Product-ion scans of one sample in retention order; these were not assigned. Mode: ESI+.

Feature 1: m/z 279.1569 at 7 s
98.9717[1.000],159.0254[0.770],219.0804[0.199],219.0442[0.172],201.0371[0.149],158.9863[0.146],149.0164[0.135]

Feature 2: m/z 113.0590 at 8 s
113.0551[1.000],71.0107[0.590],55.0169[0.292],53.0016[0.223],56.9634[0.165],85.0761[0.121],69.0417[0.073],85.0705[0.071],68.0467[0.036]

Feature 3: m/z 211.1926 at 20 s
88.1087[1.000]

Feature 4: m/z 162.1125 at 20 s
103.0351[1.000],102.0873[0.696],60.0806[0.642],85.0260[0.589],58.0652[0.197],57.0337[0.138],59.0732[0.088],60.0445[0.078]

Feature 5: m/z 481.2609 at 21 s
481.2594[1.000],136.9401[0.590],316.9207[0.477],218.9431[0.448],300.9456[0.429],234.9171[0.107],382.9493[0.089],398.9243[0.068],316.9823[0.049],284.9722[0.038],202.9681[0.032],152.9745[0.031]

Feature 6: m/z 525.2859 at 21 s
525.2809[1.000],278.8978[0.212],442.9063[0.137],114.8939[0.110],360.9591[0.100],262.9243[0.079],426.9305[0.074],284.9713[0.035],136.9399[0.034],360.9012[0.034],300.9454[0.029],260.9240[0.025],202.9672[0.024],112.8952[0.023],278.9578[0.023],166.9549[0.023],218.9412[0.022],150.9752[0.022]

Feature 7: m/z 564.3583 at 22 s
564.3535[1.000],465.9548[0.506],481.9327[0.467],136.9408[0.466],301.9496[0.374],300.9501[0.367],218.9423[0.287],547.3280[0.272],316.9163[0.215],399.9219[0.194],112.8955[0.172],268.8316[0.163],292.8760[0.160],504.0351[0.134],284.9738[0.131],202.9656[0.126],383.9510[0.114],317.9316[0.112]

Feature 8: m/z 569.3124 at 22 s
569.3066[1.000],307.0114[0.105],166.9500[0.054],112.8968[0.050],306.9119[0.049],486.8976[0.046],276.9054[0.044],330.9614[0.040],470.9137[0.039],284.9725[0.037],322.8884[0.037],314.9842[0.035],471.0289[0.032],404.8849[0.029],114.8951[0.029],136.9411[0.027],405.0229[0.024],486.9836[0.023]

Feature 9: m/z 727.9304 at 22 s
727.9346[1.000],563.9280[0.379],292.8747[0.329],547.9547[0.321],465.9542[0.264],300.9482[0.233],562.9287[0.185],218.9432[0.173],301.9479[0.163],464.9486[0.156],136.9397[0.154],285.9798[0.140],284.9709[0.132],316.9186[0.131],481.9292[0.118],546.9515[0.112],294.8731[0.093],112.8962[0.091]

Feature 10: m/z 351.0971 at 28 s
351.0985[1.000],186.9958[0.090],268.9945[0.083],161.0590[0.068],252.9151[0.059],269.0794[0.055],269.0481[0.044],269.0129[0.033],127.0849[0.030],334.1096[0.025],269.1384[0.022],113.0580[0.021],170.8523[0.018],160.9046[0.017],144.9279[0.016],59.0635[0.016],291.1043[0.011],269.1049[0.011]

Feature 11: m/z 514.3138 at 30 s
514.3167[1.000],100.1135[0.182],415.2131[0.163],119.0864[0.090],135.0811[0.019],281.1406[0.017],83.0870[0.016],512.6807[0.008],295.1151[0.006]

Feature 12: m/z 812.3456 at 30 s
426.1410[1.000],425.1372[0.910]

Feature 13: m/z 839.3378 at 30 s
453.1677[1.000],425.1370[0.363],839.3409[0.126]

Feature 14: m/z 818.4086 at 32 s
415.2121[1.000],432.2391[0.499],818.4114[0.284],387.1813[0.260],404.2070[0.160],119.0857[0.113],281.1385[0.054]

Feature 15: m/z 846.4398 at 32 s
415.2109[1.000],432.2381[0.441],846.4413[0.191],119.0863[0.134],281.1393[0.095],135.0810[0.049]

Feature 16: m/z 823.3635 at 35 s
437.1933[1.000],823.3638[0.271],409.1614[0.221]

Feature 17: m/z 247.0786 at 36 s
247.0799[1.000],91.0559[0.402],155.0150[0.246],133.0636[0.082],65.0407[0.069],98.9770[0.042],119.0842[0.039],169.9659[0.037],228.9989[0.032],189.0558[0.029],104.9942[0.029],107.0853[0.022],163.0834[0.018],83.0523[0.013],79.0550[0.013]

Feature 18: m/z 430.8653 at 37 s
297.1375[1.000],133.0654[0.897],279.1237[0.680],414.1837[0.589],119.0862[0.297],415.2126[0.175],413.2001[0.174],129.0584[0.134],280.1440[0.108],394.2839[0.043],233.1187[0.033]

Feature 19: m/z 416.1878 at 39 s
119.0865[1.000],120.0897[0.605],135.0810[0.094],136.0844[0.057],282.1417[0.036]

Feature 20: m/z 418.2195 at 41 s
418.2219[1.000],119.0857[0.592],120.0894[0.539],121.0922[0.130],136.0833[0.075],135.0787[0.068],133.0649[0.051],137.0877[0.043],400.2127[0.040],249.1083[0.037],283.1417[0.033],267.1271[0.033],401.1749[0.030],92.0597[0.028],117.0690[0.026],91.0533[0.026],383.2214[0.022],284.1383[0.021]

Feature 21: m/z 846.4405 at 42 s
415.2110[1.000],432.2383[0.368],846.4406[0.152],119.0863[0.116],281.1389[0.084],135.0811[0.040]

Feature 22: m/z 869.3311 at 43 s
455.1692[1.000],454.1713[0.635],453.1675[0.426]

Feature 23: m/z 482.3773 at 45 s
447.3483[1.000],429.3395[0.905],465.3582[0.843],482.3798[0.579],422.2248[0.547],401.3433[0.370],411.3246[0.348],387.3241[0.150],383.3267[0.112],283.1787[0.109],393.3112[0.087],421.2209[0.086],315.2313[0.068],135.0789[0.067],465.1786[0.059],329.2463[0.057],119.0862[0.052],359.2650[0.050]

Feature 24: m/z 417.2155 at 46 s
417.2189[1.000],119.0859[0.697],120.0892[0.460],121.0919[0.134],135.0802[0.097],136.0839[0.059],283.1474[0.035],137.0866[0.032],133.0633[0.029],107.0861[0.028],134.0673[0.028],282.1465[0.023]

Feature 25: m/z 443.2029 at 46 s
119.0907[1.000],398.2073[0.372],389.3332[0.221],309.1123[0.197],278.9613[0.187],360.9581[0.142],341.1867[0.138],147.1213[0.136],323.1521[0.067],135.0846[0.043],133.0630[0.043],120.0891[0.041]

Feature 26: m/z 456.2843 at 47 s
456.2869[1.000],88.1130[0.499],421.3332[0.142],439.3453[0.111],403.3205[0.105],439.3248[0.060],385.3159[0.042],59.0624[0.040],375.3318[0.039],133.0857[0.027],454.7052[0.026],89.0607[0.022],177.1109[0.016]

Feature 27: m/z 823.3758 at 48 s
437.1939[1.000],823.3790[0.557],409.1691[0.360],455.1672[0.075],453.1690[0.047],454.1714[0.039]

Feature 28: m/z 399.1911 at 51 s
399.1936[1.000],343.1290[0.910],338.9650[0.584],287.0699[0.398],256.9665[0.298],235.1494[0.213],119.0848[0.192],227.0446[0.151],199.0768[0.113],180.9769[0.072],147.0779[0.057],279.1181[0.056],175.0111[0.056],299.1695[0.046],253.1510[0.043],57.0742[0.039],213.0572[0.039],339.2276[0.037]

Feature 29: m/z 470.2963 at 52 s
470.3024[1.000],453.3459[0.468],327.2019[0.206],102.1281[0.202],389.3428[0.136],384.9583[0.083],133.0838[0.078],74.0980[0.076],100.1139[0.072],184.0738[0.057],88.1150[0.051],309.1868[0.050],407.3536[0.048],89.0629[0.047],177.1153[0.041],417.3351[0.038],371.2013[0.036],315.1278[0.033]

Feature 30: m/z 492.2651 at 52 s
492.2647[1.000],88.1116[0.312],475.2991[0.125],184.0696[0.117],475.2322[0.096],474.3028[0.085],447.2145[0.067],363.1695[0.060],251.0442[0.054],307.1240[0.034],60.0912[0.030],177.1291[0.026],59.0623[0.022],307.1017[0.017],475.1919[0.011],457.3031[0.010]

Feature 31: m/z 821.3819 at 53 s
437.1935[1.000],407.1832[0.939],821.3851[0.468],453.1676[0.301],479.2470[0.030]

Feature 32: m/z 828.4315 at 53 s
397.2007[1.000],414.2274[0.965],415.2131[0.632],432.2396[0.311],119.0868[0.263],263.1289[0.205],438.1969[0.158],437.1873[0.113],460.2738[0.071],453.1601[0.050],135.0758[0.034],768.2398[0.033],217.1192[0.030]

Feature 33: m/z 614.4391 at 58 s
230.2472[1.000],614.4398[0.594],337.2712[0.403],579.2876[0.195],597.1665[0.165],597.3071[0.148],561.3049[0.076],597.2460[0.065],516.3239[0.061],597.4392[0.052],493.1460[0.047],554.1817[0.038],437.1866[0.033]

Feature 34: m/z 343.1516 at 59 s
163.0745[1.000],105.0355[0.286],282.9808[0.163],283.1387[0.081],227.0392[0.036]

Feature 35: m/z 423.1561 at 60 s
423.1561[1.000],406.1599[0.123],346.0177[0.098],350.1003[0.033],242.9868[0.028],362.9530[0.027],242.9446[0.025],294.0236[0.025],196.9441[0.010],350.1173[0.007],67.0576[0.006],214.9888[0.005]

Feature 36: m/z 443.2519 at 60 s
443.2565[1.000],263.1345[0.209],398.2017[0.190],59.0642[0.164],119.0882[0.081],264.1266[0.077],147.1159[0.062],100.1171[0.061],360.9579[0.052],264.1433[0.039],339.0170[0.037],389.3427[0.027],383.2011[0.027],133.0704[0.016],101.1138[0.014],88.1148[0.013]

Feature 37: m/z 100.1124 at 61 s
55.0574[1.000],100.1143[0.920],83.0875[0.761]

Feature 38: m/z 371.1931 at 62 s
371.1967[1.000],59.0629[0.566],315.1378[0.442],268.2613[0.385],175.0156[0.194],311.1866[0.146],203.1363[0.146],185.1327[0.130],353.2071[0.096],119.0878[0.084],129.0519[0.073],315.1213[0.068],88.1095[0.066],159.1194[0.048],145.1018[0.046],133.0662[0.043],259.1844[0.041],157.0966[0.032]

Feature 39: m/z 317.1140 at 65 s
317.1138[1.000],256.9635[0.232],282.2525[0.173],300.2637[0.098],196.9176[0.074],246.2309[0.046],264.2453[0.043],98.9747[0.041],154.9321[0.031],254.2523[0.028],196.9434[0.025],95.0844[0.024],196.9515[0.015],274.9761[0.012],257.0122[0.011],243.0229[0.011],98.9813[0.007]

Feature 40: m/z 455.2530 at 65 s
455.2531[1.000],59.0632[0.456],420.0646[0.020],414.2760[0.020],394.8790[0.019],395.2240[0.019],419.3460[0.015]

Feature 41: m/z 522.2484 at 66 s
184.0730[1.000],185.0764[0.603],505.2273[0.460],449.1428[0.354],186.0789[0.319],393.0916[0.233],504.3477[0.198],105.0710[0.089],505.1992[0.088],505.1836[0.066],119.0909[0.043],86.0967[0.036]

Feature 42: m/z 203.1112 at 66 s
82.9988[1.000],101.0103[0.503],143.0513[0.330],128.0694[0.192],143.0583[0.152],101.0055[0.085],161.0891[0.054]

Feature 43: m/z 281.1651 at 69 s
151.0280[1.000],150.0270[0.800],149.0230[0.597],281.1642[0.347],207.0909[0.155],98.9768[0.084],57.0724[0.072],121.0263[0.057],206.0883[0.046],122.0357[0.045],123.0328[0.044],263.2330[0.043],203.0494[0.043],100.9707[0.043],161.0196[0.040],168.0421[0.039],135.0832[0.039],161.0369[0.037]

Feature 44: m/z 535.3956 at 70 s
535.3943[1.000],339.2515[0.223],500.3760[0.112],517.3892[0.068],518.3937[0.044],518.2198[0.044],363.1605[0.026],419.2414[0.020],414.9536[0.020],345.2741[0.018],482.3652[0.016],256.9655[0.013],256.9553[0.013],239.1590[0.012],504.3077[0.011],464.3553[0.010],453.1672[0.010],414.9752[0.010]

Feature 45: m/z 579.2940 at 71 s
521.3420[1.000],301.1412[0.498],579.2932[0.187],184.0722[0.169],520.3372[0.130],185.0760[0.073],452.1627[0.055]

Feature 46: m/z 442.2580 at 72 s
397.2009[1.000],442.2595[0.554],263.1278[0.294],119.0850[0.118],207.0943[0.097],407.2529[0.094],406.3335[0.078],133.0649[0.074],233.1082[0.066],161.0865[0.061],135.0795[0.058],187.1021[0.040],291.1262[0.033]

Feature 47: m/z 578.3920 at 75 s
520.3398[1.000],578.3929[0.138],184.0734[0.137],502.3297[0.052]

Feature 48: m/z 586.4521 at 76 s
586.4469[1.000],415.2534[0.176],569.4188[0.058],133.0854[0.047],221.1408[0.025],177.1131[0.024],445.2410[0.021],143.1217[0.016],371.2321[0.012],327.2041[0.011],550.3019[0.010],89.0591[0.010],423.1796[0.007],527.2833[0.006],504.2834[0.006]

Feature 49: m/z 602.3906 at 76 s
544.3401[1.000],602.3945[0.129],184.0739[0.103],526.3274[0.059]

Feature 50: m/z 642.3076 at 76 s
642.3029[1.000],582.2872[0.268],526.2557[0.115],343.1974[0.106],463.1932[0.037],479.1811[0.034],467.1837[0.030],104.1053[0.029],523.2173[0.019],477.1843[0.015],566.3185[0.014],544.3287[0.012],526.3260[0.010]

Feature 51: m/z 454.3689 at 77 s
454.3710[1.000],283.1744[0.579],437.3412[0.525],133.0861[0.147],177.1122[0.081],89.0613[0.081],401.3039[0.055],418.3617[0.045],263.0161[0.044],100.1156[0.038],239.1467[0.038],149.0219[0.033],195.1182[0.030],141.0931[0.026],175.1147[0.022]

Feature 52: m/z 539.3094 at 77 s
539.3123[1.000],521.4174[0.146],502.3353[0.142],455.1860[0.093],104.1069[0.066],319.1974[0.059],184.0734[0.048],503.4019[0.042],439.1815[0.033],504.3943[0.033],504.4178[0.033],485.3996[0.032],407.3181[0.029],337.2669[0.028],371.1786[0.023],522.4210[0.022],509.7913[0.022],486.3854[0.020]

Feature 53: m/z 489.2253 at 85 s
489.2248[1.000],59.0633[0.226],105.0723[0.196],416.2141[0.183],472.2650[0.091],369.1646[0.054],293.1043[0.032],119.0545[0.020],100.1102[0.019],100.1208[0.009],57.0735[0.007]

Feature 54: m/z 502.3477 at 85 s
502.3456[1.000],361.2741[0.282],443.2719[0.248],484.2814[0.216],485.3486[0.171],313.2747[0.131],359.2062[0.067],319.2776[0.046],485.2930[0.033],88.1147[0.031],269.2231[0.024],287.2373[0.024],330.2755[0.022],131.0083[0.021],133.0961[0.021],203.1803[0.020],247.2025[0.018],291.2311[0.016]

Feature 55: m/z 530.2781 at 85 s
471.2457[1.000],389.2701[0.819],518.3193[0.253],483.2406[0.195],100.1127[0.154],470.1541[0.136],325.2797[0.132],431.1777[0.125],104.1061[0.100],410.1793[0.090],281.2513[0.079],459.2477[0.078],513.4359[0.071],185.1256[0.064],485.2908[0.057],189.1638[0.057],513.2328[0.047],225.1850[0.047]

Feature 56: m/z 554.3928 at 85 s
496.3392[1.000],184.0735[0.352],554.3930[0.146],478.3278[0.056]

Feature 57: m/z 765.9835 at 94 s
518.3236[1.000],459.2497[0.318],765.9850[0.254]

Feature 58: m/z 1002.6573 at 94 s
1002.6569[1.000],991.6711[0.259],496.3405[0.076],518.3204[0.039],754.9828[0.014],510.3585[0.009],478.3280[0.008],459.2490[0.008]

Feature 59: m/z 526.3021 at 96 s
526.3002[1.000],518.3233[0.367],459.2527[0.125],104.1082[0.117],475.2173[0.097],509.4055[0.068],203.0091[0.057],483.2433[0.056],262.0827[0.048],327.2020[0.047],184.0756[0.045],177.1121[0.044],483.2696[0.042],185.0737[0.042],466.1651[0.041],465.2224[0.035],133.0855[0.034],385.2657[0.032]

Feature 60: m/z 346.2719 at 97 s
329.0044[1.000],346.2752[0.884],98.9850[0.345],174.9914[0.292],302.0295[0.188],251.0019[0.165],252.9995[0.154],284.0294[0.136],176.9909[0.106],329.0930[0.093],214.0556[0.070],115.1227[0.067],329.0710[0.066],302.0448[0.064],328.2292[0.053],240.0266[0.045],196.0517[0.041],329.2406[0.040]

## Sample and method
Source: Rattus norvegicus
Run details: method: RP LC-QTOF; material: plasma
Study: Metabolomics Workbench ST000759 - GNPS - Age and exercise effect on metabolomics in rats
